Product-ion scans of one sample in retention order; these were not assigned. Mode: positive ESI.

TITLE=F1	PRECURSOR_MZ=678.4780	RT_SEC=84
mz	RelativeIntensity
184.073	58
291.230	4
477.303	4
493.349	5
495.314	9
537.362	4
618.314	5
619.308	17
643.376	4
660.391	21
661.355	4
661.380	4
661.448	17
678.473	100

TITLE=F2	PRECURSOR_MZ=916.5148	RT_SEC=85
mz	RelativeIntensity
184.072	9
632.387	1
704.411	1
744.455	1
840.447	1
856.448	1
858.501	1
862.492	2
880.493	14
898.503	14
916.516	100

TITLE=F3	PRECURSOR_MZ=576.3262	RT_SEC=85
mz	RelativeIntensity
213.079	3
277.219	5
313.271	6
338.093	3
339.291	3
364.261	6
435.308	49
447.259	3
455.186	7
479.397	4
496.421	16
516.234	8
559.382	16
576.325	100

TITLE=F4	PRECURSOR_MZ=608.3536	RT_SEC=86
mz	RelativeIntensity
124.998	1
137.060	2
180.105	1
184.072	14
313.275	5
367.290	1
423.298	1
423.324	1
449.323	47
467.317	1
549.230	1
590.338	21
606.426	1
608.353	100

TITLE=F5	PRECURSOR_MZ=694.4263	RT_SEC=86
mz	RelativeIntensity
124.999	1
184.073	34
553.371	2
579.532	1
635.272	2
636.386	4
658.404	68
676.413	7
676.450	1
692.198	1
694.420	100

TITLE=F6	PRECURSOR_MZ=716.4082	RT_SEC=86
mz	RelativeIntensity
184.073	3
439.346	1
533.344	14
557.380	1
575.394	2
657.332	25
658.354	1
698.386	2
698.419	1
699.363	1
716.408	100

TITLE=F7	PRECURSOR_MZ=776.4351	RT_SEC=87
mz	RelativeIntensity
184.073	14
463.335	2
591.390	1
632.387	3
635.396	1
716.370	4
717.344	2
718.426	24
740.419	11
758.382	3
758.419	7
758.461	3
759.520	1
776.434	100

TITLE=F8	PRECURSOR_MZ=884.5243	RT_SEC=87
mz	RelativeIntensity
184.073	10
637.294	1
637.327	1
696.383	1
701.404	1
808.483	1
822.531	2
825.407	4
825.440	2
848.506	4
850.536	1
866.434	1
866.513	22
884.520	100

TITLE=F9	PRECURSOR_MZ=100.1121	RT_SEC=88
mz	RelativeIntensity
53.043	4
54.986	2
55.058	100
55.078	4
58.034	2
83.087	79
100.114	75

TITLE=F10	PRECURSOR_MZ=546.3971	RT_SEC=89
mz	RelativeIntensity
104.108	4
125.001	4
133.083	7
177.113	5
184.073	100
247.205	7
291.231	7
335.260	4
359.204	4
403.223	4
403.240	4
528.345	13
529.372	54
544.625	4

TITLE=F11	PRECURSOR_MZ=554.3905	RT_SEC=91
mz	RelativeIntensity
104.107	2
184.073	20
313.277	1
413.270	2
478.323	7
496.339	100
554.390	12

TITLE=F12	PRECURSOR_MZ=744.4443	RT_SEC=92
mz	RelativeIntensity
184.073	15
478.327	3
496.336	1
561.323	1
561.350	1
684.338	1
685.333	3
685.375	2
686.410	1
708.417	1
726.426	13
727.415	1
742.049	1
744.440	100

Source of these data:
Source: Mus musculus
Run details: genotype: db/db; material: kidney; health: diabetic; enos background: +/+
Title: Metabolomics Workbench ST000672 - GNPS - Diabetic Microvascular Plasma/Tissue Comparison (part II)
